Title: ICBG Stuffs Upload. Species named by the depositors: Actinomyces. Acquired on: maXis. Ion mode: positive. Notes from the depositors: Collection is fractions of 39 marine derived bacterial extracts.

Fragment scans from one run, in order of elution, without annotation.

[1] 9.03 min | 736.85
54.64 / 234 | 103.29 / 282 | 134.55 / 239 | 151.15 / 298 | 158.97 / 999 | 158.99 / 234 | 159.98 / 234 | 160.97 / 229 | 165.09 / 229 | 215.07 / 313 | 225.94 / 229 | 226.95 / 829 | 227.96 / 223 | 230.92 / 282 | 260.87 / 223 | 264.92 / 260 | 284.86 / 223 | 287.03 / 213 | 302.88 / 255 | 320.87 / 260 | 345.17 / 244 | 362.92 / 303 | 400.28 / 218 | 402.84 / 239 | 430.91 / 340 | 474.77 / 218 | 474.89 / 213 | 580.61 / 239 | 639.61 / 255 | 661.87 / 234 | 689.10 / 276 | 700.49 / 244 | 717.82 / 260 | 733.08 / 377 | 736.46 / 223 | 737.16 / 260

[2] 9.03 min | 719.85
60.42 / 279 | 80.60 / 320 | 107.96 / 306 | 158.96 / 958 | 158.98 / 401 | 174.94 / 340 | 176.98 / 326 | 184.88 / 258 | 189.08 / 272 | 226.92 / 313 | 226.95 / 999 | 227.98 / 258 | 231.92 / 258 | 235.13 / 353 | 243.94 / 353 | 249.18 / 347 | 298.17 / 251 | 302.16 / 279 | 311.01 / 299 | 312.89 / 258 | 312.99 / 272 | 313.07 / 258 | 317.16 / 285 | 339.17 / 272 | 370.89 / 285 | 379.13 / 245 | 383.03 / 299 | 412.84 / 306 | 420.85 / 258 | 449.24 / 313 | 466.86 / 578 | 517.06 / 292 | 529.40 / 360 | 624.80 / 326 | 656.48 / 251 | 717.25 / 299

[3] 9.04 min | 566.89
64.74 / 124 | 72.71 / 76 | 79.44 / 88 | 80.47 / 90 | 90.97 / 120 | 107.84 / 113 | 119.74 / 103 | 135.85 / 101 | 158.96 / 999 | 160.97 / 134 | 184.89 / 130 | 208.29 / 124 | 218.94 / 78 | 226.95 / 770 | 227.95 / 80 | 230.94 / 122 | 282.28 / 94 | 294.15 / 109 | 298.92 / 82 | 303.15 / 88 | 306.17 / 73 | 318.81 / 97 | 325.17 / 76 | 339.12 / 90 | 344.86 / 105 | 362.85 / 69 | 371.15 / 168 | 403.85 / 76 | 414.79 / 78 | 418.33 / 92 | 439.11 / 97 | 447.26 / 88 | 452.31 / 69 | 480.40 / 76 | 563.37 / 92 | 564.38 / 82

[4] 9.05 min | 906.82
46.40 / 46 | 50.50 / 46 | 54.82 / 52 | 131.13 / 55 | 135.00 / 42 | 151.39 / 44 | 158.30 / 41 | 158.96 / 178 | 180.32 / 43 | 226.76 / 47 | 226.95 / 999 | 252.96 / 51 | 294.95 / 46 | 295.94 / 43 | 320.86 / 42 | 352.85 / 57 | 362.82 / 46 | 362.92 / 315 | 364.52 / 56 | 388.88 / 51 | 404.92 / 41 | 430.92 / 276 | 432.93 / 54 | 434.88 / 46 | 465.22 / 40 | 498.89 / 90 | 502.28 / 52 | 634.26 / 46 | 692.87 / 64 | 744.54 / 42 | 747.35 / 43 | 772.66 / 47 | 904.10 / 41 | 904.87 / 47 | 906.68 / 38 | 906.88 / 41

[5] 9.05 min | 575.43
121.61 / 311 | 135.09 / 302 | 137.05 / 353 | 150.48 / 353 | 158.96 / 495 | 162.94 / 344 | 184.89 / 554 | 217.63 / 336 | 226.95 / 319 | 226.98 / 453 | 251.16 / 395 | 262.89 / 487 | 308.01 / 403 | 309.16 / 462 | 314.89 / 344 | 329.21 / 319 | 352.19 / 369 | 364.85 / 302 | 371.16 / 546 | 372.16 / 285 | 373.16 / 294 | 380.88 / 395 | 391.27 / 336 | 403.32 / 327 | 412.05 / 319 | 463.31 / 579 | 466.35 / 269 | 481.92 / 319 | 527.48 / 277 | 544.32 / 319 | 572.05 / 453 | 572.49 / 285 | 573.53 / 277 | 573.68 / 428 | 575.39 / 311 | 575.43 / 999

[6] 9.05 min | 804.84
60.38 / 126 | 135.01 / 89 | 153.05 / 123 | 155.11 / 126 | 158.96 / 335 | 196.17 / 106 | 226.95 / 999 | 227.04 / 123 | 227.33 / 118 | 230.92 / 96 | 261.17 / 111 | 264.92 / 104 | 265.14 / 109 | 323.15 / 99 | 352.84 / 126 | 362.93 / 101 | 369.99 / 94 | 395.86 / 104 | 430.93 / 101 | 431.93 / 104 | 467.17 / 106 | 498.90 / 205 | 508.13 / 101 | 527.33 / 116 | 560.84 / 128 | 634.89 / 99 | 672.36 / 113 | 686.68 / 101 | 737.45 / 94 | 744.55 / 118 | 770.67 / 99 | 772.08 / 99 | 792.90 / 104 | 802.45 / 99 | 803.24 / 141 | 804.88 / 104

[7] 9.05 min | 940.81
148.32 / 259 | 158.96 / 290 | 159.97 / 271 | 193.07 / 302 | 226.95 / 999 | 227.94 / 234 | 228.95 / 240 | 259.08 / 314 | 270.98 / 247 | 302.86 / 278 | 307.06 / 253 | 308.87 / 259 | 335.21 / 321 | 362.91 / 407 | 420.91 / 259 | 430.91 / 567 | 498.89 / 271 | 517.26 / 327 | 553.82 / 265 | 573.14 / 240 | 585.46 / 265 | 624.78 / 290 | 634.50 / 278 | 634.89 / 321 | 636.75 / 345 | 687.42 / 253 | 702.86 / 389 | 735.32 / 240 | 737.83 / 314 | 765.02 / 278 | 769.64 / 302 | 783.78 / 240 | 804.50 / 302 | 813.82 / 321 | 895.86 / 265 | 939.29 / 247

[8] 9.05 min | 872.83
77.16 / 136 | 158.96 / 173 | 192.31 / 133 | 207.96 / 136 | 214.99 / 121 | 225.07 / 136 | 226.95 / 999 | 226.98 / 161 | 252.88 / 145 | 265.97 / 133 | 295.93 / 136 | 333.27 / 130 | 362.92 / 173 | 367.13 / 127 | 379.91 / 127 | 430.92 / 254 | 434.92 / 124 | 441.15 / 170 | 465.23 / 139 | 469.35 / 158 | 469.41 / 198 | 475.84 / 121 | 540.83 / 127 | 545.44 / 136 | 546.84 / 136 | 562.33 / 136 | 565.35 / 136 | 615.57 / 124 | 624.78 / 136 | 628.84 / 152 | 733.91 / 142 | 751.39 / 121 | 788.64 / 139 | 864.69 / 127 | 870.88 / 127 | 873.10 / 130

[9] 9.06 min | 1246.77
71.88 / 294 | 158.96 / 461 | 182.07 / 208 | 212.57 / 218 | 213.05 / 203 | 226.95 / 999 | 230.98 / 213 | 233.96 / 233 | 242.92 / 223 | 243.94 / 228 | 293.85 / 259 | 294.94 / 330 | 362.92 / 436 | 363.94 / 213 | 430.92 / 563 | 495.42 / 249 | 498.89 / 431 | 525.45 / 213 | 566.88 / 264 | 568.89 / 203 | 575.13 / 249 | 583.68 / 198 | 595.32 / 233 | 601.20 / 249 | 634.88 / 461 | 644.49 / 243 | 672.39 / 198 | 689.26 / 228 | 691.83 / 218 | 699.56 / 208 | 702.87 / 238 | 730.54 / 249 | 902.59 / 325 | 964.24 / 264 | 1074.64 / 203 | 1242.81 / 279

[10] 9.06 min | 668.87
53.66 / 195 | 117.03 / 205 | 123.04 / 270 | 141.02 / 200 | 158.96 / 460 | 159.97 / 250 | 162.95 / 350 | 175.10 / 230 | 184.97 / 205 | 197.13 / 225 | 226.95 / 999 | 230.93 / 260 | 264.60 / 200 | 265.96 / 210 | 293.16 / 265 | 294.96 / 210 | 311.33 / 205 | 334.85 / 220 | 344.84 / 255 | 353.09 / 190 | 362.93 / 190 | 411.70 / 205 | 431.35 / 200 | 504.30 / 220 | 511.88 / 215 | 535.33 / 195 | 607.96 / 225 | 611.38 / 240 | 613.57 / 195 | 619.75 / 235 | 645.06 / 245 | 652.32 / 190 | 665.41 / 200 | 665.93 / 215 | 668.62 / 290 | 668.67 / 255

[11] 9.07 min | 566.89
52.45 / 74 | 78.19 / 99 | 81.97 / 62 | 88.39 / 111 | 90.98 / 80 | 95.88 / 78 | 96.35 / 101 | 100.87 / 97 | 104.60 / 82 | 128.93 / 109 | 138.92 / 68 | 144.94 / 91 | 158.96 / 919 | 159.97 / 84 | 162.93 / 89 | 163.95 / 72 | 226.95 / 999 | 227.94 / 64 | 230.93 / 86 | 235.13 / 95 | 250.96 / 70 | 252.92 / 89 | 255.15 / 70 | 263.12 / 105 | 320.86 / 72 | 333.19 / 115 | 352.88 / 78 | 371.24 / 97 | 489.26 / 70 | 501.43 / 60 | 544.34 / 80 | 545.99 / 58 | 553.43 / 72 | 564.45 / 97 | 565.14 / 66 | 566.89 / 97

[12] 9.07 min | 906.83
47.98 / 67 | 61.67 / 60 | 87.76 / 66 | 104.55 / 57 | 117.08 / 56 | 125.11 / 71 | 136.94 / 60 | 137.07 / 61 | 158.96 / 223 | 159.97 / 126 | 163.94 / 70 | 189.09 / 64 | 199.12 / 64 | 226.82 / 67 | 226.87 / 75 | 226.95 / 999 | 228.96 / 63 | 242.95 / 80 | 294.94 / 63 | 347.18 / 66 | 362.93 / 479 | 377.26 / 73 | 429.92 / 57 | 430.91 / 289 | 431.91 / 70 | 498.92 / 61 | 503.90 / 60 | 566.86 / 113 | 566.90 / 67 | 659.49 / 66 | 691.43 / 60 | 699.47 / 64 | 777.54 / 59 | 807.76 / 64 | 862.41 / 61 | 871.05 / 57

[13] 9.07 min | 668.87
141.96 / 176 | 158.97 / 418 | 165.75 / 164 | 176.93 / 172 | 222.45 / 143 | 226.95 / 999 | 230.93 / 147 | 232.08 / 151 | 279.15 / 151 | 298.91 / 188 | 299.91 / 147 | 311.28 / 147 | 311.31 / 172 | 312.30 / 164 | 329.25 / 160 | 347.17 / 192 | 362.93 / 364 | 382.24 / 172 | 404.83 / 143 | 422.28 / 143 | 430.91 / 151 | 432.99 / 188 | 434.92 / 213 | 435.95 / 147 | 444.25 / 156 | 459.41 / 156 | 571.46 / 151 | 572.44 / 156 | 599.50 / 168 | 612.48 / 164 | 612.58 / 147 | 644.43 / 205 | 648.08 / 201 | 648.45 / 221 | 648.75 / 254 | 653.55 / 172

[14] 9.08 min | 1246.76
46.06 / 180 | 98.23 / 162 | 123.04 / 140 | 135.06 / 223 | 158.97 / 554 | 226.84 / 162 | 226.95 / 830 | 229.52 / 151 | 270.98 / 172 | 295.98 / 151 | 362.92 / 474 | 363.94 / 169 | 377.19 / 137 | 383.15 / 183 | 384.37 / 129 | 388.87 / 129 | 430.92 / 999 | 431.92 / 162 | 498.90 / 270 | 501.79 / 158 | 566.89 / 201 | 568.90 / 169 | 634.86 / 158 | 685.42 / 140 | 702.87 / 144 | 770.84 / 248 | 771.84 / 140 | 789.78 / 144 | 800.80 / 151 | 833.32 / 183 | 851.39 / 151 | 858.23 / 155 | 974.81 / 137 | 1001.05 / 151 | 1016.77 / 144 | 1193.54 / 158

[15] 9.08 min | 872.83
84.26 / 203 | 147.00 / 222 | 148.01 / 241 | 158.96 / 357 | 159.70 / 241 | 170.02 / 198 | 226.95 / 999 | 239.08 / 246 | 242.93 / 212 | 243.94 / 198 | 294.93 / 343 | 301.21 / 193 | 320.86 / 203 | 362.93 / 695 | 397.73 / 198 | 430.91 / 261 | 435.89 / 212 | 465.04 / 193 | 465.22 / 362 | 474.29 / 227 | 507.77 / 203 | 518.87 / 203 | 531.46 / 203 | 534.41 / 203 | 542.28 / 232 | 566.90 / 304 | 601.44 / 198 | 633.89 / 208 | 634.85 / 212 | 672.92 / 198 | 751.61 / 208 | 794.57 / 198 | 836.51 / 246 | 869.74 / 198 | 870.64 / 270 | 870.74 / 285

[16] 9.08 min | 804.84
65.11 / 205 | 123.69 / 205 | 157.09 / 215 | 158.96 / 527 | 173.07 / 243 | 226.90 / 219 | 226.95 / 999 | 227.97 / 229 | 233.09 / 196 | 240.24 / 177 | 242.92 / 187 | 302.87 / 191 | 349.52 / 196 | 362.92 / 210 | 363.93 / 177 | 371.15 / 224 | 415.20 / 191 | 420.89 / 182 | 430.90 / 327 | 435.21 / 187 | 437.19 / 177 | 460.87 / 196 | 470.84 / 182 | 498.91 / 238 | 540.79 / 215 | 581.35 / 252 | 582.72 / 210 | 592.85 / 210 | 598.55 / 215 | 611.77 / 229 | 660.82 / 219 | 662.41 / 187 | 737.62 / 229 | 763.68 / 205 | 767.02 / 187 | 796.80 / 182

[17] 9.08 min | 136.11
64.68 / 54 | 94.07 / 505 | 120.08 / 354 | 121.09 / 999

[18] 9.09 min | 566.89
47.99 / 91 | 58.88 / 119 | 60.40 / 94 | 61.33 / 87 | 90.98 / 210 | 125.68 / 146 | 128.97 / 89 | 129.66 / 151 | 140.58 / 137 | 144.36 / 110 | 144.93 / 123 | 158.92 / 144 | 158.96 / 999 | 159.97 / 98 | 160.97 / 105 | 162.94 / 187 | 174.08 / 89 | 177.78 / 110 | 208.30 / 114 | 211.19 / 105 | 226.95 / 779 | 227.95 / 96 | 231.97 / 117 | 238.99 / 87 | 258.03 / 112 | 295.02 / 98 | 301.21 / 107 | 312.88 / 87 | 367.12 / 103 | 430.39 / 89 | 478.30 / 89 | 497.16 / 91 | 542.32 / 91 | 558.70 / 89 | 563.33 / 96 | 565.15 / 96

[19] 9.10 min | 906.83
47.70 / 84 | 58.20 / 84 | 85.71 / 63 | 94.00 / 80 | 137.06 / 66 | 146.12 / 66 | 158.96 / 225 | 191.63 / 59 | 192.02 / 63 | 226.95 / 999 | 228.95 / 68 | 255.83 / 69 | 277.42 / 62 | 294.94 / 155 | 312.86 / 60 | 328.70 / 80 | 362.93 / 635 | 363.02 / 65 | 363.93 / 68 | 384.91 / 59 | 429.99 / 75 | 430.92 / 314 | 431.17 / 77 | 432.91 / 59 | 447.91 / 78 | 473.35 / 71 | 497.19 / 65 | 524.88 / 62 | 566.89 / 93 | 575.42 / 69 | 626.86 / 71 | 637.71 / 62 | 688.49 / 63 | 702.88 / 63 | 707.65 / 65 | 865.82 / 62

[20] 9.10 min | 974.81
67.53 / 79 | 76.40 / 87 | 158.96 / 220 | 159.00 / 98 | 179.07 / 71 | 206.10 / 82 | 224.64 / 73 | 226.95 / 999 | 228.54 / 125 | 228.95 / 89 | 243.96 / 75 | 247.02 / 70 | 294.93 / 147 | 294.97 / 79 | 298.93 / 75 | 348.99 / 86 | 362.92 / 560 | 363.92 / 79 | 388.90 / 68 | 420.70 / 84 | 430.91 / 552 | 431.93 / 125 | 442.80 / 68 | 446.87 / 68 | 498.90 / 98 | 520.81 / 89 | 566.11 / 73 | 566.89 / 124 | 612.38 / 92 | 634.86 / 143 | 637.60 / 75 | 661.44 / 75 | 685.16 / 75 | 770.90 / 79 | 838.83 / 81 | 942.09 / 71

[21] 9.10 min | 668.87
56.95 / 157 | 70.85 / 191 | 96.01 / 210 | 108.95 / 161 | 149.37 / 165 | 156.28 / 188 | 158.96 / 930 | 190.97 / 188 | 226.95 / 999 | 228.97 / 165 | 230.92 / 264 | 243.94 / 145 | 268.89 / 172 | 292.18 / 165 | 298.93 / 264 | 300.92 / 214 | 305.89 / 145 | 311.29 / 199 | 312.29 / 172 | 362.93 / 184 | 363.92 / 168 | 415.25 / 184 | 430.91 / 184 | 439.07 / 145 | 498.87 / 172 | 502.89 / 218 | 529.83 / 180 | 531.28 / 241 | 592.59 / 218 | 605.06 / 161 | 636.41 / 230 | 648.11 / 195 | 648.42 / 145 | 649.75 / 199 | 668.60 / 184 | 668.79 / 195

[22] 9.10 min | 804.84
52.41 / 144 | 75.33 / 216 | 96.19 / 172 | 108.49 / 176 | 123.14 / 158 | 158.96 / 546 | 197.97 / 140 | 226.95 / 999 | 227.97 / 169 | 243.93 / 162 | 259.36 / 165 | 265.97 / 140 | 269.06 / 129 | 277.18 / 151 | 294.93 / 137 | 325.03 / 262 | 362.92 / 309 | 366.90 / 155 | 395.26 / 137 | 430.91 / 140 | 443.31 / 165 | 465.20 / 140 | 466.17 / 144 | 469.01 / 180 | 476.90 / 140 | 492.93 / 169 | 498.89 / 147 | 498.90 / 140 | 558.37 / 133 | 566.88 / 137 | 571.51 / 147 | 574.80 / 158 | 597.38 / 147 | 611.46 / 151 | 624.39 / 169 | 773.01 / 151

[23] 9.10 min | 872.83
135.85 / 157 | 140.84 / 157 | 158.97 / 594 | 175.03 / 157 | 183.07 / 169 | 193.08 / 212 | 226.95 / 999 | 267.12 / 150 | 278.18 / 153 | 302.22 / 157 | 362.92 / 452 | 380.12 / 153 | 404.90 / 153 | 415.27 / 189 | 418.08 / 161 | 425.19 / 201 | 430.92 / 456 | 433.92 / 157 | 439.19 / 150 | 460.86 / 161 | 461.03 / 169 | 477.43 / 157 | 492.28 / 150 | 517.33 / 193 | 544.51 / 157 | 553.27 / 169 | 556.80 / 185 | 573.81 / 173 | 660.75 / 157 | 679.49 / 153 | 679.78 / 161 | 697.65 / 177 | 723.63 / 161 | 733.51 / 165 | 870.74 / 232 | 872.55 / 169

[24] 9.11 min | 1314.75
55.34 / 171 | 111.06 / 188 | 158.96 / 175 | 208.62 / 171 | 211.11 / 162 | 226.95 / 606 | 227.95 / 171 | 228.96 / 239 | 258.76 / 162 | 294.93 / 239 | 303.96 / 154 | 325.07 / 209 | 362.93 / 999 | 413.33 / 158 | 430.91 / 525 | 498.88 / 171 | 498.91 / 192 | 524.85 / 162 | 566.94 / 184 | 589.48 / 179 | 624.80 / 158 | 634.88 / 205 | 648.87 / 154 | 702.88 / 196 | 704.88 / 179 | 792.82 / 218 | 801.77 / 192 | 841.24 / 188 | 851.74 / 205 | 921.27 / 188 | 943.76 / 171 | 982.90 / 196 | 1059.30 / 188 | 1204.32 / 218 | 1267.76 / 201 | 1313.14 / 171

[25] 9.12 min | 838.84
87.96 / 59 | 90.98 / 42 | 141.53 / 49 | 145.20 / 54 | 149.51 / 51 | 158.96 / 438 | 165.98 / 60 | 199.49 / 50 | 223.62 / 43 | 225.06 / 47 | 226.95 / 999 | 227.95 / 57 | 228.96 / 50 | 292.01 / 56 | 293.68 / 56 | 294.94 / 103 | 295.83 / 41 | 302.09 / 41 | 315.13 / 41 | 358.87 / 47 | 361.19 / 49 | 362.93 / 496 | 364.96 / 41 | 366.89 / 41 | 401.18 / 43 | 430.91 / 162 | 431.93 / 79 | 434.89 / 47 | 498.91 / 50 | 570.88 / 50 | 659.39 / 41 | 678.80 / 52 | 819.28 / 43 | 835.55 / 63 | 838.68 / 47 | 839.22 / 45

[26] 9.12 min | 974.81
86.02 / 77 | 87.29 / 83 | 93.60 / 74 | 117.07 / 80 | 153.34 / 93 | 158.96 / 206 | 192.49 / 90 | 226.95 / 999 | 227.16 / 101 | 227.96 / 111 | 230.01 / 78 | 242.92 / 119 | 243.96 / 70 | 274.89 / 72 | 294.94 / 75 | 298.00 / 101 | 315.91 / 83 | 358.41 / 98 | 362.92 / 589 | 363.92 / 78 | 377.97 / 74 | 420.83 / 74 | 430.91 / 667 | 431.91 / 144 | 451.23 / 80 | 463.97 / 70 | 472.91 / 88 | 487.41 / 93 | 498.89 / 170 | 499.91 / 96 | 500.90 / 82 | 565.12 / 75 | 706.82 / 78 | 732.77 / 77 | 847.57 / 70 | 966.77 / 108

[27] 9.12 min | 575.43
90.98 / 335 | 107.97 / 328 | 123.04 / 328 | 130.55 / 264 | 158.96 / 264 | 161.97 / 271 | 162.94 / 321 | 165.09 / 307 | 180.98 / 285 | 184.89 / 264 | 193.09 / 285 | 221.04 / 328 | 225.07 / 500 | 226.95 / 699 | 228.44 / 300 | 263.23 / 278 | 283.12 / 250 | 320.86 / 450 | 320.91 / 257 | 353.86 / 300 | 370.90 / 271 | 372.15 / 264 | 373.12 / 257 | 420.85 / 235 | 437.24 / 250 | 445.39 / 235 | 463.29 / 271 | 463.32 / 250 | 464.29 / 264 | 473.40 / 335 | 487.45 / 285 | 517.44 / 278 | 564.30 / 364 | 573.44 / 571 | 573.63 / 264 | 575.42 / 999

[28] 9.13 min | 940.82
80.61 / 335 | 90.98 / 285 | 106.95 / 285 | 123.28 / 292 | 158.96 / 869 | 217.13 / 385 | 226.95 / 999 | 229.13 / 242 | 233.90 / 267 | 234.24 / 267 | 251.08 / 273 | 256.72 / 298 | 270.96 / 273 | 311.92 / 242 | 317.13 / 348 | 317.18 / 236 | 328.16 / 267 | 329.25 / 410 | 330.86 / 316 | 356.28 / 273 | 362.92 / 596 | 430.90 / 323 | 441.29 / 242 | 465.23 / 310 | 532.29 / 354 | 558.79 / 292 | 587.57 / 273 | 618.34 / 285 | 624.83 / 236 | 625.82 / 267 | 634.78 / 267 | 678.79 / 310 | 690.41 / 285 | 732.56 / 267 | 781.05 / 261 | 805.65 / 242

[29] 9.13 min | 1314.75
157.00 / 183 | 158.96 / 482 | 165.70 / 175 | 194.58 / 152 | 226.95 / 999 | 227.96 / 152 | 242.92 / 155 | 281.20 / 163 | 294.94 / 346 | 294.98 / 163 | 325.11 / 187 | 328.02 / 229 | 362.92 / 766 | 386.87 / 163 | 387.19 / 187 | 408.41 / 148 | 430.91 / 490 | 431.01 / 183 | 435.10 / 171 | 478.55 / 233 | 498.90 / 148 | 550.93 / 187 | 566.88 / 229 | 634.90 / 222 | 640.86 / 155 | 671.43 / 163 | 678.09 / 163 | 702.83 / 179 | 702.87 / 393 | 703.41 / 190 | 840.00 / 163 | 842.74 / 159 | 850.19 / 179 | 961.69 / 152 | 1235.51 / 163 | 1252.69 / 194

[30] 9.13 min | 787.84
70.93 / 163 | 85.37 / 190 | 115.99 / 155 | 123.79 / 163 | 136.11 / 148 | 158.97 / 428 | 159.96 / 148 | 175.95 / 167 | 178.06 / 194 | 179.07 / 175 | 179.15 / 148 | 212.97 / 179 | 226.95 / 999 | 230.93 / 159 | 233.15 / 175 | 242.92 / 152 | 243.94 / 237 | 249.10 / 171 | 249.18 / 225 | 263.25 / 202 | 265.13 / 167 | 329.26 / 183 | 362.94 / 237 | 397.23 / 159 | 398.86 / 175 | 401.95 / 183 | 443.21 / 187 | 447.90 / 155 | 513.40 / 187 | 517.23 / 152 | 546.84 / 218 | 631.25 / 167 | 732.80 / 163 | 751.76 / 202 | 768.66 / 190 | 787.85 / 183

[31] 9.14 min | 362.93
59.47 / 402 | 82.07 / 684 | 91.00 / 684 | 92.19 / 391 | 158.96 / 749 | 226.95 / 999 | 227.61 / 261 | 235.29 / 185 | 303.17 / 348 | 309.04 / 358 | 319.21 / 337 | 349.59 / 54 | 361.16 / 565

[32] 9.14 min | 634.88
68.75 / 69 | 72.61 / 60 | 90.98 / 195 | 91.12 / 53 | 102.83 / 57 | 103.53 / 58 | 134.40 / 60 | 155.44 / 56 | 158.96 / 890 | 160.63 / 53 | 162.93 / 103 | 182.39 / 78 | 226.83 / 53 | 226.95 / 999 | 227.95 / 107 | 230.93 / 69 | 230.97 / 57 | 235.13 / 61 | 252.92 / 57 | 283.27 / 57 | 298.90 / 57 | 322.84 / 64 | 342.84 / 53 | 345.46 / 80 | 351.28 / 53 | 364.89 / 60 | 365.21 / 66 | 387.34 / 64 | 406.92 / 58 | 420.83 / 65 | 430.92 / 61 | 447.90 / 58 | 456.84 / 64 | 575.30 / 56 | 581.46 / 57 | 632.47 / 68

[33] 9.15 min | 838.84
90.98 / 41 | 105.53 / 39 | 108.06 / 36 | 136.11 / 39 | 142.62 / 39 | 145.71 / 34 | 150.21 / 36 | 158.96 / 160 | 175.04 / 42 | 192.97 / 36 | 198.95 / 40 | 201.93 / 41 | 219.72 / 54 | 225.71 / 43 | 226.95 / 999 | 227.96 / 49 | 230.93 / 48 | 289.13 / 35 | 294.94 / 130 | 295.94 / 39 | 314.80 / 35 | 362.92 / 376 | 363.00 / 43 | 385.93 / 35 | 391.29 / 34 | 402.18 / 45 | 430.91 / 116 | 456.81 / 37 | 484.87 / 35 | 513.43 / 35 | 538.80 / 41 | 566.90 / 43 | 567.11 / 34 | 638.91 / 39 | 739.69 / 42 | 839.07 / 49

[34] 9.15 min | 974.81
48.27 / 53 | 90.98 / 64 | 93.04 / 46 | 134.04 / 46 | 157.12 / 66 | 158.96 / 300 | 159.23 / 50 | 159.64 / 76 | 191.03 / 49 | 200.95 / 64 | 204.44 / 63 | 215.66 / 67 | 226.95 / 999 | 227.95 / 51 | 228.95 / 50 | 256.16 / 54 | 294.94 / 94 | 297.71 / 59 | 298.91 / 84 | 310.19 / 46 | 329.24 / 49 | 353.37 / 53 | 362.93 / 330 | 430.91 / 264 | 431.00 / 47 | 443.13 / 49 | 457.85 / 46 | 459.74 / 59 | 498.89 / 84 | 501.95 / 76 | 502.91 / 49 | 515.01 / 61 | 566.94 / 46 | 633.44 / 50 | 705.43 / 49 | 932.76 / 53

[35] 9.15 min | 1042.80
60.59 / 75 | 101.37 / 80 | 113.53 / 72 | 123.58 / 67 | 158.96 / 73 | 161.02 / 73 | 202.89 / 81 | 226.85 / 81 | 226.95 / 999 | 270.97 / 65 | 288.48 / 80 | 294.94 / 185 | 298.91 / 73 | 362.53 / 65 | 362.93 / 270 | 397.23 / 89 | 430.91 / 461 | 498.89 / 118 | 499.31 / 83 | 502.88 / 67 | 550.50 / 75 | 566.89 / 168 | 604.78 / 65 | 634.88 / 86 | 634.93 / 75 | 651.83 / 78 | 665.43 / 70 | 670.19 / 70 | 682.28 / 70 | 702.85 / 80 | 745.54 / 65 | 769.63 / 69 | 817.55 / 72 | 942.81 / 89 | 1042.75 / 81 | 1042.82 / 69

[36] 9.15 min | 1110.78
55.46 / 72 | 60.18 / 80 | 126.98 / 70 | 135.42 / 80 | 158.96 / 215 | 160.97 / 92 | 176.53 / 77 | 216.92 / 68 | 217.72 / 96 | 226.95 / 999 | 228.97 / 72 | 230.95 / 72 | 242.92 / 104 | 259.90 / 97 | 270.20 / 82 | 294.93 / 72 | 294.98 / 75 | 295.95 / 87 | 311.93 / 74 | 313.84 / 79 | 329.23 / 68 | 339.19 / 70 | 357.69 / 82 | 362.93 / 428 | 430.91 / 342 | 445.36 / 86 | 477.33 / 70 | 498.90 / 234 | 498.97 / 80 | 556.52 / 72 | 566.89 / 186 | 619.63 / 75 | 634.88 / 101 | 651.81 / 72 | 856.69 / 72 | 884.85 / 70

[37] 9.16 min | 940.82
78.19 / 214 | 103.17 / 224 | 118.46 / 229 | 156.28 / 219 | 158.96 / 729 | 221.59 / 285 | 226.95 / 999 | 227.98 / 240 | 293.19 / 235 | 329.23 / 219 | 362.93 / 403 | 363.67 / 240 | 368.91 / 250 | 430.92 / 459 | 464.89 / 219 | 465.21 / 347 | 465.25 / 438 | 466.24 / 255 | 488.89 / 260 | 516.77 / 275 | 524.83 / 229 | 542.06 / 224 | 609.75 / 245 | 634.87 / 341 | 702.86 / 387 | 704.85 / 224 | 708.86 / 255 | 769.63 / 209 | 770.59 / 240 | 770.85 / 209 | 782.76 / 229 | 785.68 / 260 | 796.76 / 219 | 798.56 / 240 | 828.87 / 214 | 940.90 / 224

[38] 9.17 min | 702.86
55.82 / 56 | 56.46 / 72 | 72.67 / 56 | 73.23 / 59 | 87.05 / 72 | 102.07 / 56 | 104.33 / 74 | 135.75 / 62 | 158.96 / 541 | 159.97 / 67 | 173.63 / 87 | 223.75 / 72 | 224.98 / 64 | 226.95 / 999 | 227.95 / 65 | 252.90 / 62 | 270.92 / 74 | 294.96 / 74 | 352.85 / 61 | 360.13 / 65 | 362.92 / 116 | 400.90 / 65 | 402.84 / 77 | 429.06 / 58 | 434.90 / 78 | 515.26 / 70 | 600.98 / 77 | 643.34 / 61 | 670.45 / 109 | 670.96 / 58 | 677.48 / 59 | 682.12 / 78 | 699.48 / 58 | 700.59 / 68 | 702.61 / 82 | 702.96 / 59

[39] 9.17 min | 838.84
47.16 / 51 | 47.96 / 50 | 89.18 / 64 | 106.73 / 65 | 118.60 / 50 | 138.78 / 53 | 145.68 / 51 | 158.96 / 524 | 159.27 / 54 | 174.08 / 54 | 176.69 / 56 | 193.02 / 55 | 226.95 / 999 | 227.96 / 183 | 294.23 / 54 | 294.94 / 86 | 307.08 / 58 | 320.85 / 55 | 336.17 / 59 | 362.93 / 497 | 363.93 / 86 | 364.92 / 86 | 421.99 / 50 | 430.91 / 209 | 431.95 / 51 | 432.91 / 63 | 458.45 / 53 | 492.16 / 59 | 498.92 / 68 | 601.02 / 51 | 604.36 / 50 | 634.88 / 54 | 707.07 / 51 | 835.52 / 51 | 835.69 / 96 | 837.23 / 75

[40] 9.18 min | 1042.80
47.32 / 66 | 64.76 / 50 | 72.71 / 78 | 99.94 / 52 | 151.97 / 57 | 158.96 / 399 | 159.79 / 50 | 200.45 / 57 | 214.83 / 53 | 226.95 / 999 | 233.06 / 54 | 289.17 / 65 | 294.94 / 64 | 297.13 / 56 | 329.24 / 106 | 362.92 / 236 | 363.93 / 60 | 387.73 / 58 | 397.05 / 62 | 430.91 / 204 | 430.96 / 62 | 431.00 / 68 | 431.90 / 56 | 442.87 / 50 | 472.23 / 50 | 493.35 / 52 | 498.90 / 103 | 504.30 / 52 | 507.14 / 61 | 566.89 / 62 | 634.86 / 82 | 685.50 / 54 | 702.86 / 50 | 770.84 / 52 | 808.74 / 57 | 864.79 / 64
